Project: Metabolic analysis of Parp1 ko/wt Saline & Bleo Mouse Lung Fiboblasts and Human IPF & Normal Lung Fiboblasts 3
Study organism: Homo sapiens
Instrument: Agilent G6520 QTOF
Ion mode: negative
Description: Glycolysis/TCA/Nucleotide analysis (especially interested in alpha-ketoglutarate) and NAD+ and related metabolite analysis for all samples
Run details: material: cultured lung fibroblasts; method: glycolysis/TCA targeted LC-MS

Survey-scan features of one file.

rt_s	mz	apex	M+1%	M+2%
1149	250.977	5.9e2	-	-
1150	168.911	7.3e2	-	-
1151	248.881	8.1e2	-	-
1151	156.943	5.9e2	-	-
1152	984.008	1.2e3	-	-
1152	258.918	9.2e2	-	-
1152	192.901	6.7e2	-	-
1153	171.102	9.3e2	-	-
1153	743.071	6.1e2	-	-
1154	271.997	1.3e3	-	-
1154	620.016	8.0e2	-	-
1156	179.029	1.3e3	-	-
1156	272.000	1.3e3	-	-
1156	210.922	1.1e3	-	-
1156	229.004	1.1e3	-	-
1156	152.935	7.3e2	-	-
1157	171.137	1.0e3	-	-
1157	152.940	7.2e2	-	-
1157	330.903	6.6e2	-	-
1158	234.994	1.0e3	-	-
1158	152.045	7.8e2	-	-
1158	208.069	6.6e2	-	-
1159	87.008	1.0e3	-	-
1159	259.022	6.8e2	-	-
1160	199.044	1.1e3	-	-
1160	176.983	1.0e3	-	-
1160	235.176	7.7e2	-	-
1161	134.036	1.6e3	-	-
1161	293.994	1.1e3	-	-
1161	273.001	9.8e2	-	-
1161	411.073	9.1e2	-	-
1161	136.890	8.3e2	-	-
1161	425.091	8.1e2	-	-
1161	89.042	7.2e2	-	-
1161	308.921	6.5e2	-	-
1162	90.018	6.5e2	-	-
1163	192.957	1.4e3	-	-
1163	147.030	9.9e2	-	-
1163	300.013	7.8e2	-	-
1164	147.028	9.8e2	-	-
1164	206.965	8.5e2	-	-
1164	300.017	8.2e2	-	-
1164	296.873	6.3e2	-	-
1164	129.092	6.0e2	-	-
1165	85.029	1.3e3	-	-
1165	417.093	6.7e2	-	-
1167	222.940	1.7e3	-	-
1167	281.247	8.0e2	-	-
1167	96.970	6.2e2	-	-
1167	302.911	6.0e2	-	-
1168	959.983	1.7e3	-	-
1168	983.998	1.2e3	-	-
1168	154.995	8.2e2	-	-
1168	856.980	7.9e2	-	-
1168	223.020	6.4e2	-	-
1169	299.004	8.1e2	-	-
1169	638.961	7.2e2	-	-
1169	208.072	6.8e2	-	-
1169	601.003	6.5e2	-	-
1170	654.937	1.1e3	-	-
1171	136.862	7.1e2	-	-
1171	250.976	6.5e2	-	-
1171	325.014	6.3e2	-	-
1172	259.020	8.5e2	-	-
1172	293.996	8.2e2	-	-
1172	112.896	6.2e2	-	-
1173	286.914	1.4e3	-	-
1173	171.137	8.0e2	-	-
1174	229.012	1.1e3	-	-
1174	685.198	9.2e2	-	-
1176	403.003	1.6e3	-	-
1176	301.010	6.3e2	-	-
1177	270.935	8.1e2	-	-
1177	156.943	7.3e2	-	-
1177	130.087	6.7e2	-	-
1178	168.989	6.7e2	-	-
1179	234.922	8.8e2	-	-
1179	250.977	7.8e2	-	-
1180	330.919	7.4e2	-	-
1180	92.927	6.8e2	-	-
1181	132.937	1.7e3	-	-
1182	439.964	9.2e2	-	-
1182	152.937	8.7e2	-	-
1182	281.249	8.3e2	-	-
1182	489.281	7.1e2	-	-
1183	246.889	1.3e3	-	-
1183	984.010	1.1e3	-	-
1183	150.944	6.3e2	-	-
1183	345.085	6.2e2	-	-
1184	261.060	1.3e3	-	-
1184	305.023	7.8e2	-	-
1184	581.956	6.2e2	-	-
1185	129.017	8.0e2	-	-
1186	170.909	6.2e2	-	-
1187	470.254	9.5e2	-	-
1187	192.902	8.4e2	-	-
1187	235.178	6.9e2	-	-
1188	193.052	1.1e3	-	-
1189	116.970	1.0e3	-	-
1189	227.202	8.4e2	-	-
1189	112.896	5.9e2	-	-
1189	472.249	5.9e2	-	-
1190	270.932	1.2e3	-	-
1190	114.925	8.3e2	-	-
1190	312.904	6.2e2	-	-
1190	209.932	6.2e2	-	-
1191	285.099	1.1e3	-	-
1191	230.915	6.5e2	-	-
1191	233.927	6.4e2	-	-
1192	176.044	8.9e2	-	-
1192	248.041	8.8e2	-	-
1192	208.073	6.3e2	-	-
1193	134.893	1.5e3	-	-
1194	248.883	8.2e2	-	-
1194	330.917	6.8e2	-	-
1195	959.985	1.2e3	-	-
1195	274.050	8.7e2	-	-
1196	983.996	8.6e2	-	-
1197	234.918	7.4e2	-	-
1198	171.101	9.0e2	-	-
1198	116.023	6.4e2	-	-
1198	1063.025	6.3e2	-	-
1198	150.940	6.0e2	-	-
1199	143.106	9.8e2	-	-
1199	108.901	8.7e2	-	-
1199	1007.991	6.9e2	-	-
1199	940.002	6.1e2	-	-
1200	514.885	8.2e2	-	-
1200	136.889	6.6e2	-	-
1201	256.235	1.7e3	-	-
1201	339.030	7.7e2	-	-
1201	513.297	7.1e2	-	-
1201	230.913	6.0e2	-	-
1202	346.053	1.4e3	-	-
1202	128.034	1.1e3	-	-
1202	325.018	1.0e3	-	-
1202	501.946	9.9e2	-	-
1202	233.924	9.7e2	-	-
1202	523.931	6.6e2	-	-
1202	488.276	6.4e2	-	-
1202	129.089	6.1e2	-	-
1203	440.037	1.3e3	-	-
1203	248.046	7.3e2	-	-
1203	158.924	7.2e2	-	-
1204	478.993	1.1e3	-	-
1204	424.976	9.7e2	-	-
1205	465.974	1.3e3	-	-
1205	521.935	1.2e3	-	-
1205	323.026	7.7e2	-	-
1205	867.996	6.7e2	-	-
1206	346.056	1.7e3	-	-
1206	984.005	1.4e3	-	-
1206	503.994	1.2e3	-	-
1206	539.905	1.1e3	-	-
1206	284.266	9.5e2	-	-
1206	856.978	8.4e2	-	-
1206	978.978	6.6e2	-	-
1207	1031.014	1.5e3	-	-
1207	827.985	1.4e3	-	-
1207	1176.235	1.3e3	35	-
1207	284.269	9.8e2	-	-
1207	882.023	7.2e2	-	-
1207	223.021	6.3e2	-	-
1208	441.127	1.2e3	-	-
1208	1080.009	8.1e2	-	-
1208	1063.012	8.0e2	-	-
1208	281.245	7.8e2	-	-
1208	853.048	6.8e2	-	-
1209	330.913	6.6e2	-	-
1211	241.214	8.3e2	-	-
1212	241.216	1.2e3	-	-
1212	292.895	5.9e2	-	-
1213	121.030	8.9e2	-	-
1215	325.014	8.8e2	-	-
1215	143.107	7.4e2	-	-
1215	305.024	5.9e2	-	-
1216	176.984	8.5e2	-	-
1217	246.889	1.2e3	-	-
1217	939.997	6.0e2	-	-
1218	234.921	9.6e2	-	-
1219	489.277	6.5e2	-	-
1220	248.045	9.8e2	-	-
1220	996.284	7.8e2	-	-
1220	194.941	7.0e2	-	-
1220	299.006	6.0e2	-	-
1221	487.283	1.7e3	-	-
1221	345.088	6.1e2	-	-
1222	114.926	7.4e2	-	-
1223	143.108	7.3e2	-	-
1224	248.885	8.6e2	-	-
1224	287.910	5.9e2	-	-
1225	168.912	9.8e2	-	-
1227	406.953	1.1e3	-	-
1227	270.931	8.2e2	-	-
1227	270.880	7.4e2	-	-
1227	230.914	6.7e2	-	-
1228	227.200	8.1e2	-	-
1229	110.897	7.5e2	-	-
1229	209.932	7.1e2	-	-
1229	129.091	5.9e2	-	-
1230	274.048	8.1e2	-	-
1230	208.071	6.6e2	-	-
1230	136.890	6.3e2	-	-
1231	193.049	8.9e2	-	-
1231	248.044	7.2e2	-	-
1231	108.901	7.1e2	-	-
1232	134.864	6.0e2	-	-
1233	378.943	1.4e3	-	-
1233	194.904	8.3e2	-	-
1234	306.076	1.4e3	-	-
1234	259.023	1.2e3	-	-
1234	94.980	1.2e3	-	-
1234	121.030	7.5e2	-	-
1235	157.122	1.6e3	-	-
1235	274.049	7.5e2	-	-
1235	156.944	7.4e2	-	-
1236	340.994	1.6e3	-	-
1236	968.001	1.0e3	-	-
1236	716.939	8.9e2	-	-
1236	171.136	8.5e2	-	-
1236	138.980	6.2e2	-	-
1237	452.872	1.1e3	-	-
1237	292.895	5.9e2	-	-
1238	450.876	1.7e3	-	-
1239	96.970	8.7e2	-	-
1239	241.009	7.7e2	-	-
1239	257.816	7.5e2	-	-
1239	121.033	6.4e2	-	-
1240	434.900	9.8e2	-	-
1240	259.018	8.1e2	-	-
1240	305.021	6.2e2	-	-
1241	234.922	8.7e2	-	-
1241	299.003	7.2e2	-	-
1242	983.996	1.3e3	-	-
1242	909.053	6.5e2	-	-
1242	1080.000	6.4e2	-	-
1243	248.883	7.8e2	-	-
1244	312.904	7.5e2	-	-
1245	259.023	7.0e2	-	-
1245	270.876	6.4e2	-	-
1245	130.086	6.0e2	-	-
1246	168.912	9.4e2	-	-
1246	312.908	5.9e2	-	-
1247	136.888	6.8e2	-	-
1247	194.908	6.5e2	-	-
1249	173.957	1.7e3	-	-
1249	755.982	9.0e2	-	-
1250	192.956	1.3e3	-	-
1250	330.910	1.1e3	-	-
1250	270.933	1.0e3	-	-
1250	208.071	6.9e2	-	-
1251	857.973	1.1e3	-	-
1251	235.181	6.4e2	-	-
1251	271.156	5.9e2	-	-
1253	1005.971	9.5e2	-	-
1253	958.247	6.7e2	-	-
1254	984.005	1.1e3	-	-
1254	176.982	8.2e2	-	-
1254	515.949	7.3e2	-	-
1255	176.042	9.0e2	-	-
1255	553.903	8.4e2	-	-
1256	116.969	1.1e3	-	-
1256	299.005	7.2e2	-	-
1257	463.987	7.5e2	-	-
1257	227.204	6.3e2	-	-
1258	136.891	6.0e2	-	-
1259	553.896	7.5e2	-	-
1260	233.923	1.1e3	-	-
1260	114.925	8.3e2	-	-
1261	234.923	1.0e3	-	-
1261	110.898	7.7e2	-	-
1261	489.280	6.8e2	-	-
1262	168.913	1.1e3	-	-
1263	248.041	9.5e2	-	-
1263	176.044	8.3e2	-	-
1263	171.101	8.0e2	-	-
1263	882.017	6.0e2	-	-
1264	336.897	8.3e2	-	-
1264	229.014	7.4e2	-	-
1265	470.254	7.5e2	-	-
1266	192.955	1.1e3	-	-
1266	143.106	8.2e2	-	-
1266	255.824	6.7e2	-	-
1267	241.215	9.0e2	-	-
1267	281.247	6.8e2	-	-
1269	372.037	7.4e2	-	-
1270	270.933	9.7e2	-	-
1271	246.887	1.4e3	-	-
1271	168.914	1.1e3	-	-
1272	744.082	1.7e3	31	-
1272	382.550	1.1e3	-	-
1272	827.984	9.7e2	-	-
1272	766.103	7.6e2	-	-
1273	227.203	7.9e2	-	-
1273	257.924	7.2e2	-	-
1274	857.973	1.1e3	-	-
1274	284.267	8.3e2	-	-
1274	1007.999	7.6e2	-	-
1274	856.979	7.6e2	-	-
1274	142.020	6.2e2	-	-
1275	782.029	7.6e2	-	-
1276	463.977	6.6e2	-	-
1277	489.276	6.6e2	-	-
1279	234.920	1.0e3	-	-
1279	192.902	8.9e2	-	-
1279	168.912	8.4e2	-	-
1279	208.069	6.4e2	-	-
1281	959.990	1.4e3	-	-
1282	325.020	8.7e2	-	-
1282	314.903	6.0e2	-	-
1283	487.288	8.6e2	-	-
1283	299.007	7.7e2	-	-
1283	281.247	6.2e2	-	-
1285	274.052	9.3e2	-	-
1286	246.890	1.3e3	-	-
1286	306.854	8.6e2	-	-
1287	152.939	7.1e2	-	-
1287	176.983	6.9e2	-	-
1287	345.090	6.5e2	-	-
1288	246.889	1.2e3	-	-
1288	248.882	7.8e2	-	-
1289	285.100	1.3e3	-	-
1289	192.956	1.1e3	-	-
1289	248.043	9.6e2	-	-
1290	257.816	8.1e2	-	-
1290	257.923	8.1e2	-	-
1291	959.983	1.6e3	-	-
1292	1034.991	6.6e2	-	-
1294	248.887	6.3e2	-	-
1295	519.931	1.7e3	-	-
1295	402.010	1.4e3	-	-
1295	156.946	8.2e2	-	-
1296	691.978	1.2e3	-	-
1296	192.903	9.4e2	-	-
1296	292.891	9.4e2	-	-
1296	208.071	6.0e2	-	-
1297	116.969	1.2e3	-	-
1297	197.040	9.4e2	-	-
1297	909.054	6.0e2	-	-
1298	827.985	1.1e3	-	-
1298	856.979	7.7e2	-	-
1298	1080.008	7.0e2	-	-
1298	785.974	6.6e2	-	-
1299	310.899	7.2e2	-	-
1300	967.994	9.6e2	-	-
1300	194.904	7.3e2	-	-
1300	92.927	6.3e2	-	-
1301	1031.010	1.1e3	-	-
1302	209.934	8.7e2	-	-
1302	257.820	7.6e2	-	-
1303	208.069	8.1e2	-	-
1303	257.926	6.4e2	-	-
1304	312.906	1.2e3	34	-
1304	241.217	9.3e2	-	-
1304	1007.998	7.1e2	-	-
1305	248.039	8.6e2	-	-
1305	259.919	7.6e2	-	-
1306	306.858	6.9e2	-	-
1306	114.926	6.8e2	-	-
1307	314.905	6.4e2	-	-
1308	504.941	8.2e2	-	-
1308	257.924	8.1e2	-	-
1308	248.884	6.6e2	-	-
1308	152.937	6.2e2	-	-
1309	134.893	1.2e3	-	-
1310	270.931	1.1e3	-	-
1312	285.098	1.5e3	-	-
1312	325.016	9.8e2	-	-
1312	581.953	8.8e2	-	-
1312	130.085	6.5e2	-	-
1312	281.245	6.2e2	-	-
1313	542.902	9.9e2	-	-
1313	227.202	6.6e2	-	-
1314	558.871	9.2e2	-	-
1314	274.048	7.8e2	-	-
1314	287.911	6.9e2	-	-
1315	338.993	1.2e3	-	-
1315	504.944	1.1e3	-	-
1315	305.024	6.3e2	-	-
1316	256.237	1.2e3	-	-
1316	481.967	6.0e2	-	-
1317	193.053	1.1e3	-	-
1317	235.176	7.5e2	-	-
1317	208.072	6.5e2	-	-
1318	197.041	9.8e2	-	-
1318	310.902	5.9e2	-	-
1319	984.004	1.3e3	-	-
1319	896.022	1.3e3	-	-
1319	270.879	9.2e2	-	-
1319	1063.024	7.2e2	-	-
1319	1034.984	7.0e2	-	-
1320	299.002	7.4e2	-	-
1321	338.991	1.2e3	-	-
1323	229.013	7.9e2	-	-
1323	306.855	6.3e2	-	-
1324	603.911	9.9e2	-	-
1324	158.925	9.3e2	-	-
1324	1031.019	8.7e2	-	-
1324	176.045	8.5e2	-	-
1324	617.875	7.7e2	-	-
